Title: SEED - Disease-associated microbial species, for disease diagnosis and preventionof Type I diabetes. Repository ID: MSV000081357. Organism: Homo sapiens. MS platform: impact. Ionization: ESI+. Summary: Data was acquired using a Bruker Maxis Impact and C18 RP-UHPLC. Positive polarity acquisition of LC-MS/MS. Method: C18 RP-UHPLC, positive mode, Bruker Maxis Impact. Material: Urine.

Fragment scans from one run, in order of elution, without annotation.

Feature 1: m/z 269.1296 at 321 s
81.067 -> I=56
95.083 -> I=72
105.032 -> I=188
105.068 -> I=61
109.061 -> I=64
110.973 -> I=59
123.077 -> I=55
128.981 -> I=129
131.036 -> I=55
135.113 -> I=71
144.979 -> I=91
146.993 -> I=147
149.047 -> I=180
151.109 -> I=70
165.003 -> I=69
165.085 -> I=54
167.055 -> I=67
197.007 -> I=78
201.038 -> I=74
215.019 -> I=78
219.047 -> I=260
221.060 -> I=57
237.058 -> I=207
245.070 -> I=65
249.141 -> I=217
250.142 -> I=65
267.150 -> I=999
269.129 -> I=423

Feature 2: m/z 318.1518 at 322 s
83.083 -> I=40
105.032 -> I=96
106.034 -> I=46
107.070 -> I=41
120.079 -> I=47
121.087 -> I=59
138.088 -> I=95
149.056 -> I=240
150.059 -> I=127
158.984 -> I=43
176.992 -> I=132
180.098 -> I=999
181.101 -> I=113
206.046 -> I=177
222.039 -> I=48
224.054 -> I=345
240.048 -> I=86
242.063 -> I=443
243.066 -> I=51
250.249 -> I=154
258.058 -> I=67
262.249 -> I=67
278.242 -> I=129
280.257 -> I=206
281.259 -> I=95

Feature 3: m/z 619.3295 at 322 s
148.070 -> I=130
180.097 -> I=162
202.079 -> I=575
203.083 -> I=78
313.145 -> I=49
315.160 -> I=999
316.162 -> I=183
327.159 -> I=309
328.164 -> I=67
389.210 -> I=80
477.975 -> I=55
539.992 -> I=173
558.002 -> I=52
617.342 -> I=53
619.330 -> I=297

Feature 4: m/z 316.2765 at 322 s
105.031 -> I=389
120.079 -> I=42
138.088 -> I=52
149.056 -> I=999
150.060 -> I=111
176.994 -> I=50
180.098 -> I=640
181.101 -> I=55
206.043 -> I=71
222.041 -> I=41
224.054 -> I=189
240.048 -> I=69
242.064 -> I=342
250.247 -> I=175
260.232 -> I=44
262.249 -> I=53
278.240 -> I=75
280.258 -> I=299
281.259 -> I=46

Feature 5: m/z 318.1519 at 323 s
105.030 -> I=86
106.034 -> I=48
120.076 -> I=50
121.085 -> I=86
138.087 -> I=54
149.056 -> I=162
150.059 -> I=160
176.992 -> I=90
180.097 -> I=999
181.099 -> I=90
206.044 -> I=115
224.054 -> I=300
225.060 -> I=52
240.047 -> I=98
242.063 -> I=375
248.232 -> I=47
250.247 -> I=176
260.231 -> I=73
262.248 -> I=62
278.239 -> I=131
280.256 -> I=339
281.262 -> I=71

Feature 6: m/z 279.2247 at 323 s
79.053 -> I=57
81.067 -> I=163
91.051 -> I=72
93.067 -> I=76
95.082 -> I=150
97.061 -> I=43
105.034 -> I=68
107.048 -> I=41
107.084 -> I=85
109.094 -> I=61
111.079 -> I=43
121.099 -> I=86
125.091 -> I=51
135.079 -> I=42
135.113 -> I=65
137.129 -> I=44
147.116 -> I=63
149.093 -> I=53
149.126 -> I=41
159.114 -> I=47
178.998 -> I=41
189.042 -> I=50
197.007 -> I=68
215.016 -> I=91
215.046 -> I=44
219.051 -> I=82
260.231 -> I=53
277.171 -> I=999

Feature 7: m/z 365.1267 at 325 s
91.051 -> I=58
105.031 -> I=116
107.080 -> I=58
109.097 -> I=54
121.097 -> I=83
159.110 -> I=64
163.070 -> I=53
179.000 -> I=74
215.019 -> I=94
217.069 -> I=56
219.050 -> I=97
226.972 -> I=73
243.097 -> I=59
245.060 -> I=99
247.088 -> I=83
281.137 -> I=74
300.226 -> I=76
318.229 -> I=56
345.288 -> I=81
346.228 -> I=88
346.263 -> I=117
347.214 -> I=59
347.261 -> I=70
349.171 -> I=60
363.169 -> I=100
363.205 -> I=440
363.294 -> I=214
365.127 -> I=999

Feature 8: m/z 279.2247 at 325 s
79.053 -> I=138
81.068 -> I=137
83.086 -> I=41
91.053 -> I=112
93.067 -> I=64
95.083 -> I=151
105.032 -> I=41
107.084 -> I=82
109.099 -> I=76
119.082 -> I=57
121.098 -> I=68
131.081 -> I=53
133.097 -> I=63
135.112 -> I=54
147.114 -> I=50
159.113 -> I=50
163.109 -> I=46
201.040 -> I=40
215.020 -> I=92
248.233 -> I=59
250.246 -> I=55
260.230 -> I=75
277.171 -> I=999

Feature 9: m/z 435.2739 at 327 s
121.036 -> I=118
137.042 -> I=56
139.047 -> I=999
140.051 -> I=66
141.123 -> I=47
417.265 -> I=53
433.245 -> I=296

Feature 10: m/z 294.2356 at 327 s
83.083 -> I=52
93.066 -> I=71
95.083 -> I=90
121.098 -> I=40
131.083 -> I=40
135.112 -> I=41
151.108 -> I=51
154.120 -> I=143
166.119 -> I=46
178.998 -> I=46
197.007 -> I=70
215.018 -> I=71
224.196 -> I=999
225.198 -> I=107
234.215 -> I=55
266.242 -> I=42
276.225 -> I=76
294.233 -> I=51

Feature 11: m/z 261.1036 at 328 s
81.069 -> I=65
95.083 -> I=126
100.990 -> I=59
105.035 -> I=56
105.068 -> I=116
131.082 -> I=60
137.054 -> I=84
149.129 -> I=60
151.110 -> I=65
159.112 -> I=76
163.110 -> I=104
197.010 -> I=64
200.131 -> I=54
215.018 -> I=98
217.069 -> I=66
219.048 -> I=56
231.054 -> I=59
245.061 -> I=62
247.084 -> I=54
248.932 -> I=70
261.103 -> I=999

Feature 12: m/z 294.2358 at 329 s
93.068 -> I=40
109.099 -> I=67
121.098 -> I=94
149.128 -> I=42
154.119 -> I=135
166.119 -> I=51
197.007 -> I=67
215.017 -> I=101
224.196 -> I=999
225.199 -> I=106
234.217 -> I=91
276.226 -> I=52
294.236 -> I=54

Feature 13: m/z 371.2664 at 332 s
95.083 -> I=28
105.030 -> I=48
107.081 -> I=23
109.098 -> I=38
121.099 -> I=25
125.096 -> I=23
135.076 -> I=25
137.096 -> I=25
145.096 -> I=34
147.039 -> I=144
149.055 -> I=109
159.117 -> I=28
189.041 -> I=24
191.066 -> I=28
215.016 -> I=57
215.101 -> I=25
229.072 -> I=24
237.060 -> I=32
241.077 -> I=22
245.062 -> I=68
255.153 -> I=22
263.075 -> I=48
301.164 -> I=32
351.266 -> I=30
353.185 -> I=49
369.177 -> I=42
369.249 -> I=138
371.267 -> I=999

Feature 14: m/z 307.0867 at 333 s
93.065 -> I=71
95.083 -> I=96
105.030 -> I=84
107.082 -> I=93
109.098 -> I=95
121.100 -> I=62
127.110 -> I=57
134.093 -> I=999
135.096 -> I=131
149.130 -> I=79
151.108 -> I=81
162.087 -> I=65
165.088 -> I=62
186.106 -> I=65
186.125 -> I=121
191.137 -> I=55
203.051 -> I=53
215.018 -> I=113
217.071 -> I=105
227.050 -> I=62
241.068 -> I=56
245.062 -> I=100
263.078 -> I=75
290.204 -> I=111
291.194 -> I=68
291.272 -> I=71
305.156 -> I=79
307.087 -> I=314

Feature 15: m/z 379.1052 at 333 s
105.032 -> I=57
110.068 -> I=38
119.082 -> I=19
124.113 -> I=19
133.095 -> I=30
135.076 -> I=22
147.114 -> I=21
149.055 -> I=63
149.093 -> I=22
150.059 -> I=19
163.111 -> I=19
189.036 -> I=23
197.008 -> I=28
203.055 -> I=28
209.101 -> I=21
215.015 -> I=22
215.122 -> I=25
233.072 -> I=20
245.068 -> I=25
247.087 -> I=20
257.101 -> I=21
263.076 -> I=20
363.289 -> I=45
376.276 -> I=44
377.182 -> I=50
377.221 -> I=174
377.306 -> I=221
379.105 -> I=999

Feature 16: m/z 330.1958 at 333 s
79.052 -> I=32
81.068 -> I=44
93.069 -> I=23
95.083 -> I=70
105.031 -> I=196
109.099 -> I=30
121.097 -> I=25
125.092 -> I=43
133.097 -> I=24
135.110 -> I=25
149.056 -> I=543
237.054 -> I=23
247.199 -> I=26
301.163 -> I=22
328.181 -> I=31
328.249 -> I=24
330.196 -> I=999

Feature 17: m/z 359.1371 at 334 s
83.082 -> I=61
91.053 -> I=63
95.083 -> I=107
97.097 -> I=63
105.030 -> I=387
105.067 -> I=89
119.083 -> I=92
122.093 -> I=51
123.078 -> I=63
125.092 -> I=55
133.094 -> I=91
135.116 -> I=66
145.098 -> I=53
147.041 -> I=254
147.112 -> I=92
149.055 -> I=183
151.112 -> I=56
163.072 -> I=381
164.075 -> I=86
209.056 -> I=55
237.106 -> I=152
238.108 -> I=56
245.064 -> I=146
263.075 -> I=95
293.204 -> I=53
357.192 -> I=138
357.255 -> I=59
359.136 -> I=999

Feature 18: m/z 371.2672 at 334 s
105.031 -> I=50
123.116 -> I=30
135.113 -> I=21
147.039 -> I=88
147.077 -> I=22
149.056 -> I=92
161.129 -> I=27
163.107 -> I=24
173.095 -> I=18
176.999 -> I=22
178.997 -> I=23
197.009 -> I=35
215.017 -> I=32
219.049 -> I=29
221.113 -> I=21
227.051 -> I=24
231.101 -> I=24
245.062 -> I=45
247.078 -> I=56
259.080 -> I=21
301.166 -> I=48
319.172 -> I=21
335.181 -> I=30
351.175 -> I=24
353.190 -> I=43
369.187 -> I=48
369.254 -> I=149
371.267 -> I=999

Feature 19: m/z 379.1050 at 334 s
83.057 -> I=52
95.082 -> I=24
99.041 -> I=30
105.030 -> I=70
110.067 -> I=38
125.069 -> I=32
133.098 -> I=36
135.074 -> I=19
145.099 -> I=25
149.055 -> I=48
153.019 -> I=19
156.074 -> I=61
158.111 -> I=27
179.000 -> I=20
197.012 -> I=20
207.138 -> I=24
215.014 -> I=30
229.065 -> I=21
231.086 -> I=20
244.133 -> I=20
245.063 -> I=49
247.087 -> I=20
363.290 -> I=80
376.281 -> I=47
377.183 -> I=23
377.223 -> I=145
377.304 -> I=192
379.106 -> I=999

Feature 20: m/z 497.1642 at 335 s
89.058 -> I=14
129.047 -> I=14
133.082 -> I=19
157.081 -> I=10
163.070 -> I=13
177.103 -> I=14
180.097 -> I=9
233.072 -> I=91
234.077 -> I=11
261.102 -> I=206
262.107 -> I=21
277.062 -> I=43
278.069 -> I=10
283.166 -> I=17
285.104 -> I=10
305.090 -> I=19
369.186 -> I=10
375.128 -> I=12
381.085 -> I=77
382.089 -> I=26
494.291 -> I=12
495.277 -> I=38
495.364 -> I=15
497.164 -> I=999

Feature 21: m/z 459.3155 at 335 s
105.031 -> I=12
123.115 -> I=9
125.093 -> I=10
131.082 -> I=14
133.100 -> I=10
147.110 -> I=12
189.109 -> I=10
230.239 -> I=15
233.072 -> I=35
245.065 -> I=9
245.121 -> I=10
249.104 -> I=25
251.117 -> I=9
259.081 -> I=11
261.102 -> I=44
285.093 -> I=15
335.182 -> I=10
353.195 -> I=15
377.306 -> I=13
399.139 -> I=21
424.297 -> I=11
442.250 -> I=10
443.271 -> I=14
456.299 -> I=16
457.168 -> I=10
457.243 -> I=47
457.302 -> I=142
459.316 -> I=999

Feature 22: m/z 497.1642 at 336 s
109.098 -> I=7
111.113 -> I=7
125.094 -> I=7
133.083 -> I=16
157.080 -> I=12
177.109 -> I=12
180.098 -> I=14
233.073 -> I=158
234.075 -> I=18
251.118 -> I=7
261.103 -> I=123
262.106 -> I=23
283.166 -> I=9
285.102 -> I=8
305.091 -> I=18
381.083 -> I=133
382.088 -> I=28
383.088 -> I=7
494.264 -> I=9
494.297 -> I=15
495.276 -> I=18
495.316 -> I=12
495.360 -> I=9
497.164 -> I=999

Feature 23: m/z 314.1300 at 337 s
81.069 -> I=42
93.068 -> I=48
95.083 -> I=64
105.030 -> I=408
106.033 -> I=49
107.084 -> I=57
109.098 -> I=43
119.082 -> I=52
125.093 -> I=69
133.099 -> I=44
149.056 -> I=999
150.059 -> I=109
189.039 -> I=67
209.044 -> I=43
213.037 -> I=42
227.053 -> I=139
231.048 -> I=140
245.063 -> I=273
249.056 -> I=74
263.073 -> I=167

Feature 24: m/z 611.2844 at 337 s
125.093 -> I=19
180.097 -> I=20
189.107 -> I=21
197.074 -> I=22
211.090 -> I=74
213.108 -> I=44
227.123 -> I=53
228.127 -> I=15
245.133 -> I=15
263.077 -> I=14
267.148 -> I=36
337.095 -> I=54
365.128 -> I=46
369.140 -> I=17
369.181 -> I=15
401.201 -> I=20
423.187 -> I=225
424.189 -> I=50
437.203 -> I=109
438.200 -> I=28
553.243 -> I=16
608.335 -> I=21
608.378 -> I=22
609.241 -> I=24
609.303 -> I=46
609.342 -> I=41
609.397 -> I=15
611.286 -> I=999

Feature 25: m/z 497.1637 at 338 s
233.072 -> I=313
234.076 -> I=52
261.103 -> I=60
277.061 -> I=13
305.091 -> I=13
381.084 -> I=272
382.088 -> I=72
497.164 -> I=999

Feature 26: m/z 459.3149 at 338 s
81.070 -> I=13
95.084 -> I=11
125.093 -> I=15
131.083 -> I=10
133.096 -> I=17
147.112 -> I=15
215.018 -> I=15
230.243 -> I=22
233.071 -> I=37
245.061 -> I=10
247.129 -> I=10
249.105 -> I=22
251.111 -> I=13
257.069 -> I=11
261.101 -> I=22
263.072 -> I=12
275.078 -> I=12
285.093 -> I=12
303.114 -> I=11
353.189 -> I=13
369.189 -> I=14
371.197 -> I=12
399.066 -> I=10
417.073 -> I=12
441.308 -> I=13
456.315 -> I=13
457.301 -> I=195
459.317 -> I=999

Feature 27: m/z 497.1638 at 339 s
129.049 -> I=29
157.080 -> I=12
233.072 -> I=265
234.075 -> I=32
261.103 -> I=52
277.061 -> I=87
278.065 -> I=11
375.132 -> I=21
381.084 -> I=239
382.087 -> I=62
497.164 -> I=999

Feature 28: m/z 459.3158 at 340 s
105.030 -> I=24
107.082 -> I=11
123.079 -> I=11
125.091 -> I=11
135.113 -> I=12
149.056 -> I=16
167.061 -> I=10
209.113 -> I=10
233.074 -> I=27
245.063 -> I=16
247.081 -> I=11
249.102 -> I=16
249.135 -> I=13
261.104 -> I=19
263.074 -> I=14
285.090 -> I=13
371.196 -> I=22
399.151 -> I=17
417.074 -> I=10
443.263 -> I=10
449.268 -> I=11
456.254 -> I=10
456.279 -> I=13
456.339 -> I=11
457.190 -> I=16
457.252 -> I=38
457.302 -> I=200
459.316 -> I=999

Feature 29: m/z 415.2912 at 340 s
95.082 -> I=17
105.030 -> I=40
107.080 -> I=15
109.097 -> I=19
122.093 -> I=19
125.092 -> I=17
149.056 -> I=32
163.019 -> I=15
191.053 -> I=19
217.069 -> I=35
227.051 -> I=15
233.073 -> I=14
245.068 -> I=25
247.082 -> I=35
257.061 -> I=15
259.116 -> I=17
261.105 -> I=29
263.072 -> I=22
315.144 -> I=16
335.177 -> I=17
353.191 -> I=35
371.160 -> I=16
371.200 -> I=58
397.277 -> I=21
405.238 -> I=22
413.190 -> I=30
413.272 -> I=339
415.291 -> I=999

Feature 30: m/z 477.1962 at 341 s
105.031 -> I=140
149.021 -> I=104
149.056 -> I=402
150.060 -> I=36
161.031 -> I=208
163.071 -> I=224
164.102 -> I=38
223.089 -> I=53
233.070 -> I=107
245.059 -> I=32
257.093 -> I=224
261.103 -> I=42
263.077 -> I=37
267.152 -> I=87
355.159 -> I=259
356.162 -> I=60
361.116 -> I=184
362.119 -> I=43
391.321 -> I=129
415.173 -> I=193
416.184 -> I=52
421.331 -> I=50
429.319 -> I=40
474.303 -> I=55
475.194 -> I=258
475.250 -> I=160
475.291 -> I=229
477.196 -> I=999

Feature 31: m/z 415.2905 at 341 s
119.081 -> I=19
122.093 -> I=22
125.093 -> I=23
149.057 -> I=27
151.111 -> I=23
173.128 -> I=24
183.099 -> I=18
189.040 -> I=19
217.068 -> I=31
232.207 -> I=21
233.072 -> I=19
245.068 -> I=22
245.122 -> I=19
247.081 -> I=26
263.072 -> I=31
276.189 -> I=21
296.251 -> I=30
302.202 -> I=41
333.142 -> I=19
335.179 -> I=25
353.193 -> I=37
371.197 -> I=42
373.185 -> I=19
397.274 -> I=22
405.236 -> I=23
413.165 -> I=24
413.275 -> I=423
415.292 -> I=999

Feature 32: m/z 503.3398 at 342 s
97.099 -> I=10
109.098 -> I=12
111.079 -> I=13
121.097 -> I=12
125.091 -> I=15
137.092 -> I=10
165.087 -> I=10
215.013 -> I=12
227.120 -> I=15
233.070 -> I=22
261.103 -> I=124
262.107 -> I=57
263.112 -> I=10
265.134 -> I=11
267.148 -> I=41
293.198 -> I=10
301.088 -> I=13
317.163 -> I=62
318.171 -> I=13
345.190 -> I=17
353.192 -> I=11
399.139 -> I=35
417.149 -> I=18
435.157 -> I=12
500.169 -> I=16
500.317 -> I=13
501.323 -> I=230
503.340 -> I=999

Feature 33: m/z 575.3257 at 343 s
97.098 -> I=132
107.082 -> I=60
125.092 -> I=410
143.103 -> I=70
153.086 -> I=74
171.098 -> I=272
172.100 -> I=47
189.108 -> I=465
190.112 -> I=48
227.122 -> I=655
228.123 -> I=75
245.132 -> I=194
261.103 -> I=642
262.106 -> I=97
277.171 -> I=47
337.095 -> I=999
338.098 -> I=175
365.125 -> I=249
366.129 -> I=70
369.218 -> I=216
370.223 -> I=52
387.226 -> I=362
388.233 -> I=60
397.211 -> I=88
415.221 -> I=161
539.306 -> I=89
557.314 -> I=129
573.327 -> I=100

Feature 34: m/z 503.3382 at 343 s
105.031 -> I=13
233.070 -> I=25
261.103 -> I=92
262.108 -> I=42
263.076 -> I=17
263.118 -> I=16
265.130 -> I=20
267.149 -> I=41
293.202 -> I=15
317.161 -> I=67
318.171 -> I=14
345.193 -> I=21
399.142 -> I=16
417.150 -> I=22
485.277 -> I=13
500.172 -> I=17
500.317 -> I=15
501.180 -> I=14
501.323 -> I=300
503.339 -> I=999

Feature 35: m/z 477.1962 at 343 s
105.031 -> I=139
119.082 -> I=310
125.093 -> I=65
135.077 -> I=230
149.021 -> I=123
149.056 -> I=88
161.030 -> I=213
163.071 -> I=371
223.094 -> I=72
233.073 -> I=192
250.136 -> I=69
257.094 -> I=209
261.102 -> I=108
267.150 -> I=133
295.133 -> I=72
308.214 -> I=82
355.160 -> I=248
356.166 -> I=82
361.117 -> I=167
373.217 -> I=74
391.316 -> I=111
415.176 -> I=226
474.298 -> I=98
474.340 -> I=90
475.200 -> I=207
475.253 -> I=329
475.299 -> I=433
477.196 -> I=999

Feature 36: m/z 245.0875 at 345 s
91.051 -> I=277
98.973 -> I=324
105.066 -> I=117
107.082 -> I=999
110.972 -> I=225
114.029 -> I=77
116.982 -> I=146
119.058 -> I=168
119.082 -> I=246
123.035 -> I=348
128.982 -> I=220
132.041 -> I=303
133.062 -> I=112
133.098 -> I=89
134.992 -> I=58
135.077 -> I=627
140.981 -> I=77
142.997 -> I=105
146.992 -> I=166
154.998 -> I=110
173.005 -> I=65
181.065 -> I=99
197.008 -> I=63
209.043 -> I=54
210.962 -> I=100
215.019 -> I=66
227.052 -> I=111
228.971 -> I=69

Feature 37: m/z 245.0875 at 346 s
91.052 -> I=214
98.972 -> I=379
105.067 -> I=191
107.082 -> I=999
110.972 -> I=206
114.029 -> I=122
116.981 -> I=110
119.058 -> I=113
119.082 -> I=245
123.036 -> I=431
124.987 -> I=91
128.982 -> I=247
132.041 -> I=275
133.061 -> I=108
133.098 -> I=74
134.991 -> I=96
135.077 -> I=742
136.986 -> I=82
142.998 -> I=141
146.992 -> I=243
154.997 -> I=92
158.991 -> I=115
161.009 -> I=74
165.002 -> I=126
173.008 -> I=79
181.064 -> I=118
191.019 -> I=67
209.045 -> I=84

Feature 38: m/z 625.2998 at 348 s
211.088 -> I=68
227.121 -> I=60
437.202 -> I=256
438.204 -> I=70
539.989 -> I=80
558.000 -> I=35
622.010 -> I=807
623.013 -> I=190
625.300 -> I=999

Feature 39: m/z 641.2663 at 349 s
125.093 -> I=37
189.106 -> I=38
227.121 -> I=570
228.126 -> I=93
245.062 -> I=112
263.072 -> I=266
301.088 -> I=106
303.100 -> I=35
324.129 -> I=34
337.096 -> I=93
338.101 -> I=38
381.119 -> I=81
382.126 -> I=39
397.146 -> I=50
415.152 -> I=107
437.180 -> I=216
438.184 -> I=39
453.167 -> I=708
454.168 -> I=225
455.176 -> I=37
457.162 -> I=40
471.175 -> I=367
472.181 -> I=68
473.174 -> I=41
638.390 -> I=139
639.272 -> I=37
639.329 -> I=100
641.265 -> I=999

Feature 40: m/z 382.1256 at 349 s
86.095 -> I=107
105.030 -> I=154
107.081 -> I=139
110.067 -> I=591
111.079 -> I=107
119.083 -> I=142
147.116 -> I=132
156.072 -> I=471
176.986 -> I=100
194.998 -> I=119
213.034 -> I=391
215.018 -> I=169
243.092 -> I=151
245.062 -> I=123
247.077 -> I=140
259.088 -> I=336
261.098 -> I=109
353.196 -> I=176
361.309 -> I=120
363.289 -> I=123
369.180 -> I=128
379.235 -> I=178
379.275 -> I=155
379.323 -> I=999
380.242 -> I=153
380.278 -> I=227
380.324 -> I=326
382.122 -> I=862

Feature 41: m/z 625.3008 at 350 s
381.119 -> I=42
477.977 -> I=47
539.989 -> I=138
558.001 -> I=41
622.010 -> I=999
623.013 -> I=259
625.300 -> I=102

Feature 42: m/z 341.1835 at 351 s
67.051 -> I=42
91.052 -> I=60
95.045 -> I=36
95.083 -> I=52
105.030 -> I=460
105.065 -> I=38
106.070 -> I=36
107.082 -> I=39
117.066 -> I=38
121.097 -> I=42
141.089 -> I=42
149.092 -> I=35
163.071 -> I=338
179.100 -> I=39
190.947 -> I=46
209.116 -> I=35
215.018 -> I=51
217.071 -> I=58
245.062 -> I=39
259.162 -> I=81
260.167 -> I=60
269.131 -> I=82
285.124 -> I=92
291.271 -> I=47
321.282 -> I=62
339.159 -> I=38
339.293 -> I=46
341.184 -> I=999

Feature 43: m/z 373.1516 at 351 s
83.082 -> I=84
95.083 -> I=170
105.030 -> I=168
105.067 -> I=73
109.096 -> I=73
111.076 -> I=112
121.025 -> I=182
125.094 -> I=78
135.113 -> I=112
147.109 -> I=107
149.056 -> I=335
151.105 -> I=145
157.080 -> I=94
159.114 -> I=100
163.070 -> I=142
179.066 -> I=257
179.138 -> I=89
201.146 -> I=108
213.107 -> I=90
231.121 -> I=79
261.093 -> I=81
268.256 -> I=427
269.257 -> I=73
343.167 -> I=106
358.191 -> I=98
371.196 -> I=246
371.267 -> I=999
373.153 -> I=656

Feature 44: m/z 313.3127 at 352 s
81.066 -> I=64
86.094 -> I=165
95.083 -> I=101
105.031 -> I=342
107.082 -> I=58
109.097 -> I=41
119.084 -> I=43
133.099 -> I=52
147.115 -> I=81
149.055 -> I=999
150.058 -> I=51
179.137 -> I=56
295.219 -> I=62
296.285 -> I=132
313.314 -> I=110

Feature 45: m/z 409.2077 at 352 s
107.084 -> I=65
109.098 -> I=61
112.072 -> I=42
116.996 -> I=50
121.096 -> I=45
135.114 -> I=40
209.074 -> I=144
232.968 -> I=82
233.069 -> I=43
245.064 -> I=50
247.077 -> I=104
249.057 -> I=38
263.075 -> I=55
285.092 -> I=45
287.106 -> I=55
345.285 -> I=42
351.181 -> I=75
353.192 -> I=67
369.146 -> I=48
369.190 -> I=116
371.197 -> I=62
406.254 -> I=69
406.319 -> I=118
407.154 -> I=47
407.227 -> I=358
407.287 -> I=71
407.314 -> I=97
409.209 -> I=999

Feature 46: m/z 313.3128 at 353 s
81.068 -> I=56
86.094 -> I=311
91.051 -> I=50
95.047 -> I=49
95.083 -> I=84
105.030 -> I=356
105.067 -> I=55
107.083 -> I=64
109.098 -> I=69
121.098 -> I=44
123.113 -> I=80
127.109 -> I=40
133.098 -> I=76
142.934 -> I=58
147.112 -> I=84
149.056 -> I=999
150.060 -> I=70
179.138 -> I=68
277.211 -> I=71
295.219 -> I=85
296.285 -> I=174
313.313 -> I=280

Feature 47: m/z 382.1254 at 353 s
84.077 -> I=167
105.030 -> I=113
110.068 -> I=430
121.026 -> I=129
147.112 -> I=136
155.102 -> I=108
156.073 -> I=341
167.077 -> I=139
190.948 -> I=136
191.059 -> I=106
192.134 -> I=320
193.120 -> I=127
201.144 -> I=103
209.068 -> I=113
215.017 -> I=313
245.057 -> I=115
285.094 -> I=106
293.197 -> I=107
353.179 -> I=139
355.198 -> I=108
359.199 -> I=106
363.292 -> I=164
371.199 -> I=103
379.231 -> I=251
379.323 -> I=999
380.240 -> I=230
380.330 -> I=217
382.124 -> I=858

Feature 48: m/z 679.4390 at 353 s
249.056 -> I=7
321.101 -> I=9
335.205 -> I=11
337.095 -> I=66
337.223 -> I=8
338.098 -> I=14
341.185 -> I=10
351.174 -> I=10
353.189 -> I=8
363.110 -> I=18
364.112 -> I=7
365.126 -> I=117
365.186 -> I=10
365.219 -> I=18
366.129 -> I=41
367.134 -> I=7
367.198 -> I=30
369.185 -> I=26
371.199 -> I=18
381.123 -> I=16
382.125 -> I=6
387.198 -> I=7
619.341 -> I=8
676.365 -> I=8
676.402 -> I=8
677.370 -> I=24
677.422 -> I=56
679.440 -> I=999

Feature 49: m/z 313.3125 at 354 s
81.068 -> I=63
85.097 -> I=43
86.094 -> I=948
87.098 -> I=84
93.067 -> I=45
95.082 -> I=94
105.030 -> I=439
107.081 -> I=50
109.098 -> I=93
119.081 -> I=55
133.098 -> I=57
142.935 -> I=57
149.056 -> I=999
211.200 -> I=48
215.015 -> I=44
228.225 -> I=109
295.220 -> I=48
296.286 -> I=495
297.290 -> I=109
313.313 -> I=549

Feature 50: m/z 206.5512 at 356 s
77.036 -> I=209
95.046 -> I=278
105.031 -> I=999
106.035 -> I=53
116.997 -> I=54
160.987 -> I=222
178.996 -> I=456
197.006 -> I=839
198.010 -> I=63

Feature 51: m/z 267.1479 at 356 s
105.030 -> I=68
160.986 -> I=155
178.996 -> I=317
197.006 -> I=823
215.015 -> I=999
216.020 -> I=88
233.025 -> I=45
249.137 -> I=87
267.148 -> I=300
